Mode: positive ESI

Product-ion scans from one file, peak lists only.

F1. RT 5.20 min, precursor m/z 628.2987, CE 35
M/Z = 477.2487; 274.0920; 613.8297; 477.5830; 531.2666; 614.3319; 531.6009; 610.3940; 531.9349; 292.1029; 477.9177; 614.8318; 611.3797; 478.2518; 458.2981; 531.0520; 342.2023; 433.2662; 275.0955; 256.0810; 457.3139; 512.3084; 465.2396; 366.1391; 537.3394; 415.2552; 532.2684; 440.2881
Relative intensity = 100; 91; 80; 76; 63; 57; 55; 26; 21; 21; 19; 15; 9; 7; 6; 6; 5; 5; 4; 4; 4; 3; 3; 3; 3; 2; 2; 2

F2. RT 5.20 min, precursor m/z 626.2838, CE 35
M/Z = 553.2607; 383.1913; 568.7513; 554.2640; 590.7643; 569.2529; 617.2772; 540.2402; 286.1382; 483.7162; 591.2658; 617.7785; 540.7418; 484.2179; 384.1945; 559.7449; 438.1967; 555.2650; 440.2126; 560.2468; 534.2407
Relative intensity = 100; 31; 30; 21; 19; 16; 14; 13; 11; 10; 9; 7; 7; 5; 4; 4; 3; 3; 2; 2; 2

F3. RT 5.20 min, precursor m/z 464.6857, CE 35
M/Z = 346.0872; 455.6799; 456.1730; 341.1558; 231.0597; 431.1766; 452.1880; 447.1671; 185.0541; 427.1692; 203.0650; 413.1670; 456.6735; 441.1603; 447.6682; 249.0969; 267.1077; 446.6745; 453.1669; 347.0911; 377.1562; 395.1671; 342.1591; 204.0961; 427.6705; 436.7838; 435.1612; 432.1795; 446.3694; 186.0856; 324.1289; 232.0628; 372.1393; 221.1018; 429.1585; 421.8775
Relative intensity = 100; 87; 87; 76; 54; 48; 28; 27; 24; 23; 16; 16; 15; 14; 14; 14; 12; 12; 11; 11; 10; 10; 9; 9; 9; 8; 8; 7; 6; 5; 5; 5; 5; 4; 4; 3

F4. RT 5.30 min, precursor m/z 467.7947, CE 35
M/Z = 382.2502; 306.2024; 215.1391; 263.1602; 382.7511; 458.2975; 336.7183; 154.0863; 172.0969; 197.1286; 367.2341; 360.7288; 307.2057; 337.2197; 383.2523; 315.1970; 459.2998; 264.1638; 216.1427; 458.7895; 361.2302; 246.1335; 440.2866; 288.1918; 373.7368; 437.2686; 368.2373; 245.1497; 155.0896; 373.2445; 289.1760
Relative intensity = 100; 82; 71; 64; 38; 33; 31; 31; 30; 18; 16; 12; 10; 10; 8; 7; 7; 7; 6; 6; 4; 4; 4; 3; 3; 3; 2; 2; 2; 2; 2

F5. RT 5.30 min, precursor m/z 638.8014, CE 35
M/Z = 606.8015; 607.3023; 607.8038; 603.2821; 629.7950; 630.2944; 603.7833; 598.2934; 597.7961; 571.2833; 246.1559; 623.7955; 594.2768; 571.7859
Relative intensity = 100; 52; 11; 9; 8; 5; 4; 4; 4; 4; 3; 3; 3; 2

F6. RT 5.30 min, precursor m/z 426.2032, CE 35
M/Z = 397.1920; 404.8701; 397.8603; 364.8414; 332.6632; 185.0920; 157.0971; 298.1760; 405.2043; 224.0664; 408.1405; 365.1752; 280.1655; 333.1642; 375.8593; 398.8666; 398.1930; 399.2015; 376.1938; 246.1560; 355.1977; 397.6858; 402.8590
Relative intensity = 100; 25; 22; 21; 19; 19; 17; 17; 16; 13; 12; 11; 9; 6; 6; 6; 5; 5; 3; 3; 3; 2; 2

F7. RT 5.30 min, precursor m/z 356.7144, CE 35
M/Z = 215.1390; 347.7085; 154.0862; 326.1879; 197.1285; 328.1841; 306.2024; 348.2094; 172.0968; 348.6957; 326.6892; 216.1426; 237.1206; 263.1583; 339.6917; 329.1873; 338.7014; 198.1318; 311.2946; 269.1730; 327.1753; 307.2055; 155.0894
Relative intensity = 100; 52; 33; 27; 25; 24; 21; 15; 10; 10; 9; 8; 5; 4; 3; 3; 2; 2; 2; 2; 2; 2; 2

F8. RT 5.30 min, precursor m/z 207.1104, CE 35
M/Z = 184.9689; 189.0739; 166.8984; 184.9091; 188.0705; 190.0034; 184.0279; 188.9489; 161.0958; 178.9660; 166.0172; 184.9891; 185.0125; 189.1637; 189.1009; 178.9999; 188.1068; 179.1177; 179.0226; 190.0862; 184.9525; 196.9770; 189.1272; 119.0850; 165.9906; 161.0118; 190.1227; 184.0013; 147.1165; 189.9587; 91.0535; 183.9721; 113.9631; 149.0956; 162.0910; 151.0862
Relative intensity = 100; 89; 79; 71; 61; 60; 43; 37; 34; 33; 33; 26; 24; 22; 21; 20; 20; 19; 18; 18; 17; 17; 17; 14; 14; 14; 14; 14; 12; 11; 11; 11; 10; 10; 10; 9

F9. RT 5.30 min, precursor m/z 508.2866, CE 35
M/Z = 337.1968; 263.1601; 246.1335; 172.0968; 490.2759; 338.1996; 228.1230; 264.1635; 320.1703; 245.1496; 319.1863
Relative intensity = 100; 54; 26; 11; 9; 8; 4; 3; 3; 2; 2

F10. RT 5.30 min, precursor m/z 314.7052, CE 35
M/Z = 305.6998; 306.2019; 242.1681; 284.1787; 172.0969; 154.0863; 266.1812; 171.1128; 306.7044; 197.1286; 221.1380; 263.1600; 269.1728
Relative intensity = 100; 27; 19; 18; 13; 9; 4; 4; 4; 3; 2; 2; 2

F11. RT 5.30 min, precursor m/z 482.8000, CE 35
M/Z = 397.2549; 400.2495; 263.1601; 351.7231; 397.7563; 400.7511; 172.0969; 352.2248; 314.7046; 166.1073; 154.0861; 473.7935; 398.2574; 401.2527; 269.1734; 342.2020; 215.1385; 264.1634; 315.2064; 474.2953; 465.3182; 352.7261; 426.1456; 197.1288; 171.1128; 437.2674
Relative intensity = 100; 87; 43; 40; 34; 32; 17; 14; 13; 11; 9; 8; 8; 6; 6; 5; 4; 4; 3; 3; 3; 2; 2; 2; 2; 2

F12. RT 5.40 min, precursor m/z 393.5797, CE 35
M/Z = 315.1969; 172.0969; 263.1601; 315.6984; 360.7286; 154.0863; 373.2448; 367.2337; 361.2297; 336.8839; 316.1996; 264.1639; 385.2448; 288.1918; 173.1002; 379.2555; 373.7459; 230.1438; 345.2222; 384.7533; 306.1944
Relative intensity = 100; 55; 44; 30; 23; 21; 9; 8; 8; 7; 5; 5; 5; 5; 4; 3; 3; 3; 3; 3; 2

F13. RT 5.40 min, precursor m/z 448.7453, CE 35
M/Z = 392.2031; 267.1087; 240.1341; 439.7399; 392.7046; 440.2355; 430.7345; 260.1967; 249.0981; 380.1926; 362.1821; 365.6792; 431.2367; 383.1978; 374.1927; 389.2393; 440.7349; 239.1138; 425.7423; 129.1022; 221.1032; 393.2058; 366.1809; 268.1124; 258.1446; 371.2287; 351.1661; 222.1236; 241.1379; 374.6927; 383.6993; 426.2438; 371.1925; 243.1701; 431.7380; 397.2189
Relative intensity = 100; 52; 41; 39; 39; 29; 28; 22; 19; 17; 17; 17; 13; 10; 10; 9; 9; 9; 8; 8; 7; 7; 6; 6; 6; 6; 5; 5; 5; 4; 4; 4; 4; 4; 3; 3

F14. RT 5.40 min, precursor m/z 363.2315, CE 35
M/Z = 354.2262; 290.6944; 269.1735; 354.7196; 172.0969; 291.1959; 154.0863; 355.2174; 171.1129; 281.6892; 299.2079; 342.2023; 290.2028; 189.1234; 289.1698; 345.2211; 291.6975; 282.1913; 173.1003; 299.7095; 270.1769; 355.7215; 278.1773
Relative intensity = 100; 82; 65; 55; 43; 25; 21; 14; 13; 11; 9; 9; 7; 7; 6; 4; 4; 3; 3; 3; 2; 2; 2

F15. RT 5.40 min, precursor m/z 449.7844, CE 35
M/Z = 342.2023; 419.2576; 215.1390; 355.7256; 440.7805; 440.2876; 154.0863; 288.1919; 415.2555; 419.7590; 172.0969; 441.2754; 385.2446; 197.1286; 376.7563; 245.1497; 356.2271; 343.2055; 427.7707; 413.2578; 364.2396; 263.1599; 355.2340; 325.1998; 377.2557; 334.2051; 441.7832; 404.2528; 367.2339; 413.7597; 327.7120; 420.2614; 270.1812; 171.1127; 442.9540; 443.2790
Relative intensity = 100; 85; 69; 52; 49; 46; 40; 38; 31; 29; 26; 24; 23; 20; 18; 17; 16; 13; 12; 11; 10; 9; 9; 8; 8; 7; 7; 7; 7; 6; 6; 6; 6; 6; 6; 6

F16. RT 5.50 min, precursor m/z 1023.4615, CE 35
M/Z = 945.9264; 946.4271; 615.3084; 937.4197; 1005.9487; 936.9212; 946.9281; 1005.4506; 954.9311; 908.4338; 966.4487; 965.9471; 908.9353; 955.4326; 850.9206; 1006.4472; 937.9189; 851.4219; 853.3305; 616.3111; 729.8564; 460.2382; 730.3491; 881.8792; 725.2717; 843.4204; 899.9288; 957.4422; 882.3793; 652.3212; 899.4281; 773.3843; 830.8986; 956.9427; 955.9339; 909.4370
Relative intensity = 100; 95; 53; 39; 36; 34; 33; 24; 24; 23; 23; 23; 22; 21; 20; 19; 19; 18; 18; 15; 14; 14; 13; 11; 11; 10; 10; 9; 9; 8; 8; 8; 8; 8; 8; 8

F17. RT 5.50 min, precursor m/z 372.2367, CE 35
M/Z = 363.7235; 363.2314; 172.0966; 278.1785; 154.0860; 342.2022; 364.2243; 299.6992; 189.1232; 171.1126; 354.2023; 308.2129; 300.2009; 359.2291; 299.2075; 354.7174; 173.1000; 269.1733; 290.6945; 354.2257; 343.2054; 364.7260; 367.2334; 308.7143; 155.0893; 214.1548
Relative intensity = 100; 88; 80; 48; 37; 33; 32; 32; 20; 14; 12; 10; 9; 9; 7; 6; 6; 6; 5; 5; 5; 4; 3; 3; 3; 2

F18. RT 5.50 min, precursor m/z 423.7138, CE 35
M/Z = 245.0767; 217.0817; 415.2004; 344.1449; 414.7080; 365.1740; 406.1960; 181.0607; 246.0804; 334.1507; 406.1604; 400.7105; 415.7012; 199.0713; 406.6955; 405.7026; 365.6756; 414.6521; 185.0557; 345.1481; 316.1502; 218.0854; 351.1771; 356.6609; 375.1872; 401.2116; 392.1982; 397.1903
Relative intensity = 100; 43; 28; 22; 20; 12; 12; 11; 9; 8; 7; 6; 6; 6; 5; 4; 4; 4; 3; 3; 3; 3; 3; 3; 3; 2; 2; 2

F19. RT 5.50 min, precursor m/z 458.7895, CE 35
M/Z = 373.2445; 449.7843; 215.1390; 440.2863; 428.2628; 288.1918; 172.0968; 154.0863; 245.1495; 450.2841; 441.2671; 342.2022; 373.7462; 197.1285; 263.1601; 428.7640; 449.2933; 367.2339; 336.7181; 422.2629; 270.1811; 306.2029; 413.2580; 385.2442; 359.2285; 351.7234; 364.7312; 374.2492; 422.7643; 287.2076; 315.1969; 398.2282; 324.1919; 410.1855; 171.1128; 252.1705
Relative intensity = 100; 88; 67; 65; 62; 58; 50; 46; 45; 41; 39; 38; 38; 27; 27; 25; 25; 24; 21; 20; 20; 19; 17; 16; 15; 13; 11; 11; 9; 9; 9; 9; 7; 7; 6; 6

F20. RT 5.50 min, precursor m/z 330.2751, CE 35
M/Z = 214.1436; 209.1647; 227.1752; 312.2642; 196.1331; 100.1122; 313.2711; 210.1683; 215.1481; 168.1382; 228.1787; 313.2485; 128.0707; 117.1387; 284.2667; 312.1559; 197.1367; 210.1498; 111.0442
Relative intensity = 100; 92; 60; 39; 38; 11; 8; 7; 6; 5; 4; 3; 3; 3; 3; 3; 3; 2; 2

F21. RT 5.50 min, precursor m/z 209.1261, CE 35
M/Z = 186.9645; 185.9609; 181.0965; 191.0811; 167.9966; 182.0811; 185.9871; 192.0655; 192.1019; 191.1171; 186.9912; 190.1224; 166.0861; 167.9740; 186.0069; 187.0276; 191.1430; 190.0867; 164.0703; 168.9814; 203.9714; 148.1117; 191.1065; 180.0809; 192.0114; 191.0698; 181.1333; 180.1015; 164.1067; 148.0754; 191.1793; 168.8954; 191.0588; 153.0906; 150.0537; 121.1007
Relative intensity = 100; 64; 61; 41; 38; 36; 34; 34; 32; 32; 32; 31; 27; 26; 22; 22; 22; 20; 20; 19; 19; 19; 18; 17; 16; 16; 15; 14; 14; 14; 12; 12; 11; 11; 11; 11

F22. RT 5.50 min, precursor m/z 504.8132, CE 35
M/Z = 385.2445; 422.2627; 495.8078; 337.1970; 246.1335; 476.3082; 419.2680; 496.3092; 422.7645; 215.1391; 263.1603; 172.0967; 154.0862; 474.2869; 306.2026; 386.2483; 382.2494; 419.7701; 373.7381; 477.3105; 495.3123; 459.2846; 197.1283; 288.1916; 458.7893; 496.8100; 342.2017; 495.1682; 367.2334; 228.1232; 338.2002; 232.1655; 474.7872; 382.7518; 247.1373; 416.2391
Relative intensity = 100; 91; 81; 74; 69; 60; 41; 39; 34; 27; 26; 24; 23; 20; 19; 18; 17; 16; 15; 13; 12; 12; 10; 10; 10; 10; 10; 9; 9; 9; 8; 8; 8; 7; 6; 5

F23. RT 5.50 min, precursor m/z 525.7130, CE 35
M/Z = 514.4647; 514.7155; 510.2119; 516.7077; 509.9620; 514.9666; 308.1578; 516.9583; 510.4620; 516.4571; 496.9533; 471.7481; 517.2075; 510.7126; 497.2066; 441.2214; 496.6986; 456.9505; 468.2005; 510.9601; 456.6985; 515.2167; 468.4509; 505.9587; 435.8803; 457.2007; 346.0871; 505.7074; 503.4520; 486.9082; 506.2081; 499.2106; 512.7058; 472.2500; 435.2173; 492.4516
Relative intensity = 100; 84; 54; 48; 48; 47; 40; 34; 33; 33; 26; 23; 21; 19; 19; 19; 18; 18; 17; 16; 16; 16; 16; 15; 14; 13; 13; 12; 12; 11; 10; 10; 10; 10; 10; 10

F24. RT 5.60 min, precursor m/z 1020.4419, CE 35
M/Z = 793.8674; 794.3687; 875.3950; 874.8940; 692.3278; 875.8961; 692.8292; 794.8698; 673.2962; 571.7566; 673.7976; 754.3225; 754.8241; 693.3302; 572.2579; 366.1391; 785.3604; 784.8619; 755.3260; 889.9830; 683.3225; 773.3535; 683.8198; 674.2984; 866.3865; 876.3969; 785.8591
Relative intensity = 100; 86; 84; 70; 43; 41; 28; 27; 23; 17; 13; 12; 10; 8; 7; 6; 5; 4; 3; 3; 3; 3; 3; 2; 2; 2; 2

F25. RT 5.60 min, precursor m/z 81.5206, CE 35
M/Z = 56.9649; 79.0179; 76.5152; 67.5099; 70.0126; 58.5047
Relative intensity = 100; 52; 51; 21; 6; 3

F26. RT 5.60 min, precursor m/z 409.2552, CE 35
M/Z = 342.2022; 172.0969; 400.2498; 385.2445; 154.0863; 400.7437; 263.1601; 343.2055; 336.7178; 315.1967; 323.7109; 367.2338; 401.2430; 189.1234; 171.1128; 386.2478; 345.2313; 337.2195; 324.1918; 359.2288; 391.2447; 173.1002; 336.2262; 264.1635; 197.1284; 305.2185; 315.6978; 324.2119
Relative intensity = 100; 46; 34; 30; 27; 23; 21; 15; 13; 8; 8; 8; 7; 6; 6; 5; 5; 5; 5; 4; 3; 3; 3; 2; 2; 2; 2; 2

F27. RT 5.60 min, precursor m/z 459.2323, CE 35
M/Z = 414.7082; 245.0767; 415.2096; 400.7109; 344.1450; 217.0818; 401.2122; 405.7030; 450.2269; 365.1740; 415.7108; 406.1992; 189.1234; 450.7215; 181.0607; 246.0805; 441.3205; 401.7137; 365.6755; 345.1482; 392.1982; 391.7057; 441.7167; 441.2203; 199.0713
Relative intensity = 100; 43; 40; 34; 20; 15; 13; 10; 9; 9; 7; 6; 5; 5; 4; 4; 4; 3; 3; 3; 3; 3; 3; 2; 2

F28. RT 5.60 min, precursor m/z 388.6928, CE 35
M/Z = 371.2275; 380.1792; 379.6875; 333.1766; 371.1708; 187.1076; 159.1127; 321.1478; 118.0862; 370.1246; 315.1660; 316.1503; 330.1529; 246.1446; 372.2311; 241.0817; 229.1179; 371.1952; 269.0894; 172.0969; 371.6712; 365.6898; 380.6815; 357.1762; 201.1232; 259.0746; 189.1233; 361.0658; 258.1080; 272.1604; 371.1236; 334.1798; 372.1723; 228.1341; 330.6547; 147.0762
Relative intensity = 100; 91; 79; 55; 44; 41; 36; 33; 30; 30; 30; 29; 27; 19; 18; 15; 15; 13; 12; 12; 12; 11; 11; 11; 10; 10; 10; 10; 10; 8; 8; 8; 8; 8; 7; 7

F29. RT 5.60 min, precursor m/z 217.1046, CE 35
M/Z = 173.9974; 155.9868; 191.0495; 199.9768; 155.0704; 199.1084; 199.0182; 147.1168; 161.1324; 133.1011; 127.9920; 172.0967; 173.0806; 198.1125; 189.0910; 176.9721; 157.0052; 135.1169; 171.9817; 199.1463; 199.0959; 175.0752; 175.1481; 207.0441; 200.1284; 119.0854; 121.1012; 100.0759; 189.1022; 161.0597; 189.0429; 189.1634; 175.1116; 200.0718; 173.0390; 84.0808
Relative intensity = 100; 42; 19; 18; 15; 14; 13; 12; 11; 11; 11; 11; 10; 10; 10; 10; 10; 9; 9; 8; 7; 6; 6; 6; 6; 5; 5; 4; 4; 4; 4; 4; 3; 3; 3; 3

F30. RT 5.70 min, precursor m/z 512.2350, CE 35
M/Z = 308.1591; 346.0880; 486.9083; 487.2428; 231.0609; 185.0554; 454.9722; 454.7215; 483.4784; 483.7289; 460.2418; 203.0660; 487.5767; 478.2538; 455.2228; 483.9794; 471.7493; 503.4791; 498.9763; 266.1610; 459.1723; 503.2297; 499.2264; 314.1359; 492.7286; 492.9763; 156.0763; 480.9051; 431.1775; 498.7272; 347.0912; 413.1668; 479.2233; 328.0775; 497.4809; 493.2260
Relative intensity = 100; 59; 52; 42; 36; 35; 33; 32; 28; 27; 26; 18; 17; 16; 16; 15; 14; 13; 13; 12; 11; 11; 10; 9; 9; 9; 9; 8; 8; 8; 7; 7; 7; 7; 7; 7

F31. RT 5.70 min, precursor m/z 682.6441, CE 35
M/Z = 615.3110; 552.7209; 670.9710; 605.9594; 670.6372; 630.9542; 631.2884; 606.2937; 644.3020; 346.0877; 602.2546; 652.8207; 644.6360; 652.3235; 671.3031; 553.2219; 460.2410; 597.3003; 631.6225; 567.6171; 538.7232; 636.9573; 616.3138; 637.2921; 602.7562; 606.6281; 658.7972; 567.9512; 653.3207; 644.9695; 661.3289; 597.8012; 588.2579; 478.2523; 308.1586; 539.2241
Relative intensity = 100; 70; 70; 69; 68; 67; 63; 61; 50; 49; 49; 44; 43; 43; 37; 36; 35; 35; 32; 29; 28; 28; 28; 28; 27; 27; 24; 23; 23; 22; 21; 19; 19; 16; 16; 16

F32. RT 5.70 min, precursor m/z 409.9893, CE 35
M/Z = 393.1912; 393.4416; 308.1591; 231.0610; 185.0554; 397.6935; 397.9441; 365.4329; 393.6921; 203.0661; 365.6839; 156.0764; 394.7804; 399.3813; 398.1948; 346.0881; 394.9810; 395.1560; 395.7802; 365.9340; 393.9429; 399.1820; 399.7817; 354.1297; 395.9804; 311.0511; 388.9377; 381.2114; 390.9792; 391.1791; 167.0448; 398.4457; 328.0774; 314.8349; 387.1828; 201.1232
Relative intensity = 100; 85; 77; 64; 62; 61; 51; 42; 41; 35; 33; 29; 28; 25; 24; 19; 17; 16; 14; 13; 12; 11; 11; 10; 10; 9; 9; 9; 8; 7; 7; 7; 6; 6; 6; 6

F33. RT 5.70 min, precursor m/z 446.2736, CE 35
M/Z = 342.2022; 433.2657; 263.1600; 172.0966; 154.0859; 360.7286; 343.2052; 434.2689; 288.1918; 379.2550; 361.2291; 437.2680; 324.1917; 373.7365; 264.1635; 197.1283; 352.2148; 415.2550; 288.6834; 173.0999; 189.1232; 246.1334; 315.1968; 270.1811; 171.1125
Relative intensity = 100; 50; 40; 38; 25; 21; 15; 9; 8; 7; 6; 6; 5; 5; 4; 3; 3; 3; 3; 3; 3; 2; 2; 2; 2

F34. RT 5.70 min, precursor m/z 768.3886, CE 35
M/Z = 621.3351; 380.1928; 493.2767; 251.1502; 750.3777; 751.3637; 622.3379; 353.1817; 362.1822; 655.3043; 408.1876; 518.2451; 733.3510; 593.3403; 381.1960; 494.2797; 510.3032; 465.2816; 603.3246; 508.2512; 604.3082; 258.1085; 536.2461; 665.2884; 276.1191; 371.1926; 752.3645; 259.0925; 475.2660; 500.2350; 234.1237; 656.3074; 734.3538; 267.1087; 295.1036; 586.2981
Relative intensity = 100; 83; 55; 30; 25; 22; 20; 15; 15; 14; 13; 12; 11; 10; 9; 8; 8; 7; 7; 6; 5; 5; 5; 4; 4; 4; 4; 4; 3; 3; 3; 3; 2; 2; 2; 2

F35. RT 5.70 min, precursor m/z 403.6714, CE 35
M/Z = 339.1499; 394.6658; 339.6513; 330.1446; 395.1608; 380.6685; 381.1698; 316.1472; 386.1520; 395.6606; 347.1291; 234.1236; 331.1374; 340.1524; 251.1501; 317.1401; 385.6608; 386.6543; 371.6630
Relative intensity = 100; 52; 28; 25; 25; 24; 9; 8; 8; 7; 7; 5; 5; 5; 4; 3; 3; 3; 2

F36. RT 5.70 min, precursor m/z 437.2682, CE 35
M/Z = 351.7232; 428.2629; 263.1601; 172.0968; 415.2551; 428.7640; 306.1914; 352.2248; 154.0862; 342.2020; 416.2591; 306.6933; 342.7181; 264.1637; 429.2660; 397.2448; 297.1863; 354.7177; 246.1335; 364.7307; 352.7266; 427.7722; 373.7360; 173.1002; 288.1918; 400.7418; 171.1127; 197.1285; 297.6878; 419.2569; 343.2058; 155.0894
Relative intensity = 100; 89; 73; 52; 49; 32; 30; 29; 28; 10; 9; 9; 8; 7; 6; 6; 6; 6; 6; 5; 5; 4; 4; 4; 3; 3; 3; 3; 2; 2; 2; 2

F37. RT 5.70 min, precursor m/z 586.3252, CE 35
M/Z = 577.3195; 577.8197; 529.7827; 353.1816; 456.7494; 568.8085; 520.7774; 578.3203; 541.3201; 465.2614; 521.8060; 456.2562; 530.2841; 568.3142; 521.2783; 569.3084; 544.3562; 413.2616; 457.2500; 390.7090; 522.3049; 258.1084; 465.7629; 482.2243; 215.1389; 539.2456; 197.1284; 225.1232; 524.2935; 371.1925; 241.0819; 542.3228; 399.7142; 500.2349; 396.2352; 484.2985
Relative intensity = 100; 56; 15; 14; 12; 12; 12; 11; 11; 9; 9; 8; 7; 7; 7; 7; 6; 6; 5; 5; 4; 4; 4; 4; 3; 3; 3; 3; 3; 3; 3; 3; 2; 2; 2; 2

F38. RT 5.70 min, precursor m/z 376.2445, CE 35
M/Z = 327.8867; 328.2207; 171.1128; 321.8831; 289.1696; 364.2378; 328.8873; 370.2410; 322.2172; 154.0862; 172.0968; 342.2025; 278.1785; 333.8968; 189.1234; 364.9022
Relative intensity = 100; 51; 15; 9; 9; 9; 8; 7; 5; 5; 5; 4; 3; 3; 3; 2

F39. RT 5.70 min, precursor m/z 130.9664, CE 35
M/Z = 130.9664; 84.0808; 107.9505; 84.0443; 90.0550; 89.9398; 88.9524; 114.0547; 85.0759; 125.9607; 74.0964; 112.0756; 72.9372; 88.0755; 85.0647; 52.9198; 71.9291; 94.0216; 67.0791
Relative intensity = 100; 17; 15; 15; 14; 12; 9; 8; 7; 6; 5; 5; 4; 2; 1; 1; 1; 1; 1

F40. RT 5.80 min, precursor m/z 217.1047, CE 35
M/Z = 198.1125; 200.1281; 170.1176; 126.0914; 189.1023; 200.0917; 155.0701; 161.1323; 199.1154; 172.0967; 200.0706; 147.1166; 133.1011; 170.0964; 174.9687; 84.0807; 194.9735; 173.0804; 190.0860; 156.1018; 135.1167; 174.0212; 199.1481; 175.1480; 174.0910; 198.0758; 176.0705; 188.1068; 198.0914; 175.0866; 199.0960; 121.1009; 176.9717; 199.0603; 188.0917; 172.1118
Relative intensity = 100; 48; 29; 28; 21; 21; 12; 12; 11; 10; 10; 9; 9; 8; 8; 8; 7; 7; 6; 6; 6; 6; 6; 6; 5; 5; 5; 5; 5; 5; 5; 4; 4; 3; 3; 3
